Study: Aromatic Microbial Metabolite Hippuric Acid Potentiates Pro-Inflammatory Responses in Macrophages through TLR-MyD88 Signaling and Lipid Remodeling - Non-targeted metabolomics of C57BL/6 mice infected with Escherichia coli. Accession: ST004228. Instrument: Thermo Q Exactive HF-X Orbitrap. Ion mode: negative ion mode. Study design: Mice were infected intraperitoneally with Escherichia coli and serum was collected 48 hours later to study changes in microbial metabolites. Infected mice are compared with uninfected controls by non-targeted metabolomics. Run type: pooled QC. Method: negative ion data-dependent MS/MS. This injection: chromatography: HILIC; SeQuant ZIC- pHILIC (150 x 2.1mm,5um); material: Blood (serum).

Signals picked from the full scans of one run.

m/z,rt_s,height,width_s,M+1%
88.988,663,1.7e6,4,-
87.045,663,7.3e5,41,-
392.877,663,7.0e5,10,-
372.903,663,6.3e5,10,-
548.868,663,5.6e5,10,-
374.867,663,4.8e5,10,-
550.831,663,4.4e5,10,-
726.796,664,9.1e5,9,11
358.907,664,5.2e5,11,-
276.880,664,3.3e5,7,-
275.882,664,1.1e6,7,18
272.888,664,5.6e5,7,-
194.927,664,5.4e5,3,-
174.950,664,5.4e5,12,-
256.872,664,5.0e5,8,-
548.855,665,4.8e5,11,14
129.019,666,4.8e6,5,4
84.009,666,4.7e6,10,-
526.885,666,4.0e6,9,4
94.990,666,2.6e6,4,-
176.961,666,2.1e6,73,-
174.952,666,1.4e6,7,-
89.024,666,1.2e6,36,-
372.890,666,8.2e5,15,14
702.850,666,7.1e5,10,-
248.887,666,6.7e5,9,-
249.885,666,5.8e5,15,-
74.994,666,3.3e5,16,-
88.988,667,2.5e6,7,-
85.029,667,2.0e6,6,4
171.139,667,7.0e5,327,-
93.035,668,3.1e6,16,-
105.989,668,1.9e6,8,-
138.971,668,1.4e6,8,-
98.967,668,3.2e5,24,-
214.937,669,3.8e6,33,13
115.076,669,1.2e6,51,-
78.959,670,5.2e6,6,-
98.956,670,3.2e6,3,-
94.990,670,2.8e6,14,-
106.965,670,4.7e5,18,-
264.943,670,2.6e6,7,-
166.975,670,1.5e6,8,-
79.957,670,3.2e5,3,-
111.009,671,2.2e6,7,-
174.952,671,1.5e6,13,-
174.953,671,1.4e6,19,-
266.901,671,9.1e5,8,-
175.632,671,7.2e5,9,-
174.285,671,7.0e5,12,-
196.885,672,4.4e6,7,-
351.311,672,6.4e5,48,-
403.833,672,3.8e5,6,-
448.889,673,1.6e6,11,-
276.842,673,1.5e6,10,13
174.961,673,1.3e6,52,-
195.927,673,1.1e6,9,-
176.917,673,1.0e6,10,-
96.683,673,6.1e5,8,-
79.957,673,5.3e5,3,-
197.885,673,4.9e5,10,-
294.894,673,3.7e5,8,-
138.020,674,2.2e6,8,-
97.959,674,1.2e6,9,-
97.239,674,6.4e5,8,-
624.853,674,3.4e5,11,-
132.969,675,3.3e5,8,-
93.035,675,2.9e6,8,-
87.009,675,8.4e5,3,-
344.907,675,4.4e5,7,-
274.929,675,3.4e5,13,-
246.940,676,2.3e6,9,-
274.920,676,7.4e5,13,-
194.923,676,5.0e5,3,-
191.791,676,4.9e5,3,-
231.000,676,4.7e5,10,-
190.254,676,4.7e5,4,-
160.939,676,4.6e5,8,-
216.910,676,3.8e5,8,-
112.012,676,3.1e5,11,-
131.971,677,7.3e5,10,-
212.989,677,6.9e5,9,15
95.006,677,5.2e5,7,-
90.934,677,4.2e5,15,-
84.009,678,4.3e6,8,-
288.987,678,4.3e6,9,8
93.035,678,3.3e6,3,-
87.009,678,9.0e5,6,-
422.904,678,8.0e5,11,-
174.938,678,4.5e5,16,-
424.899,678,3.1e5,11,-
248.935,679,9.3e5,9,-
174.960,679,9.0e5,42,-
234.940,679,5.0e5,10,-
406.841,679,4.6e5,18,-
106.928,679,4.5e5,9,-
147.030,679,4.4e5,13,-
78.959,680,3.7e6,12,-
91.022,680,1.7e6,14,-
191.025,680,1.0e6,12,-
184.955,680,8.9e5,12,-
191.016,680,8.1e5,4,-
366.984,680,4.4e5,12,-
290.945,681,9.3e5,12,-
174.937,681,3.3e5,3,-
96.970,683,2.5e6,9,-
138.020,683,2.3e6,10,-
174.962,683,7.9e5,10,-
174.963,683,4.7e5,10,-
191.026,683,4.1e5,13,-
174.952,685,1.4e6,17,-
84.009,687,4.4e6,6,-
94.990,687,1.7e6,6,-
121.029,687,1.2e6,79,-
174.975,687,3.7e5,14,-
174.953,689,1.2e6,13,-
154.966,689,5.6e5,18,-
84.009,690,4.7e6,9,-
526.885,690,3.7e6,123,4
548.855,690,4.6e5,268,-
143.108,692,1.5e6,32,-
101.061,692,1.1e6,41,-
726.796,692,9.0e5,86,-
275.882,693,9.0e5,265,-
166.054,693,9.0e5,32,-
256.872,693,4.3e5,265,-
78.959,693,3.1e6,8,-
93.035,694,3.2e6,17,-
272.888,694,4.4e5,126,-
138.020,696,2.6e6,15,-
143.108,696,1.4e6,8,-
374.867,696,3.9e5,266,-
174.938,696,3.3e5,16,-
89.024,697,1.1e6,14,-
84.009,698,4.5e6,4,-
219.176,699,3.0e6,15,-
174.975,700,3.1e5,6,-
94.990,702,1.4e6,6,-
78.959,702,2.7e6,28,-
105.989,702,1.5e6,13,-
200.953,702,4.3e5,78,-
601.198,702,3.5e5,8,56
84.009,703,4.8e6,22,-
173.009,703,5.7e5,8,8
174.952,704,9.7e5,10,-
386.034,704,7.9e5,9,13
344.320,704,6.3e5,23,-
86.975,705,4.6e6,8,-
93.035,705,3.2e6,12,-
219.176,705,2.8e6,12,-
96.970,705,2.2e6,13,-
143.108,705,1.5e6,8,-
326.846,706,3.7e5,20,-
175.632,709,3.1e5,4,-
358.907,710,4.3e5,154,-
153.019,710,3.1e5,12,-
196.939,710,1.0e6,45,-
93.035,711,3.2e6,12,-
138.020,711,2.4e6,12,-
91.022,711,1.8e6,24,-
143.108,712,1.3e6,9,-
232.976,712,9.3e5,15,-
87.045,712,7.2e5,27,-
89.024,713,9.9e5,9,-
86.975,714,4.2e6,4,-
84.009,714,4.1e6,4,-
94.991,714,1.2e6,5,-
86.975,716,4.0e6,10,-
174.952,716,9.5e5,17,-
162.893,717,8.7e5,13,-
160.893,717,5.5e5,14,-
138.020,717,2.2e6,6,-
159.894,717,5.6e5,12,-
156.895,717,4.5e5,13,-
164.895,717,3.2e5,12,-
219.176,719,2.7e6,4,-
101.061,719,1.1e6,12,-
96.970,720,1.8e6,11,-
91.022,720,1.7e6,7,-
105.989,720,1.3e6,8,-
115.076,721,9.5e5,11,-
94.990,722,1.2e6,7,-
89.024,722,9.6e5,18,-
138.020,723,2.4e6,9,-
143.108,723,1.3e6,11,-
84.009,724,4.6e6,6,-
191.020,724,3.5e6,9,-
214.937,725,1.9e6,10,-
174.953,725,7.3e5,31,-
166.054,725,7.8e5,15,-
91.022,726,1.7e6,4,-
157.123,726,1.2e6,6,-
93.035,727,3.0e6,13,-
219.176,727,2.8e6,26,-
87.045,727,7.5e5,11,6
84.009,728,4.4e6,5,-
105.989,729,1.2e6,9,-
86.975,730,3.6e6,4,-
96.970,730,1.8e6,5,-
157.123,730,1.2e6,4,-
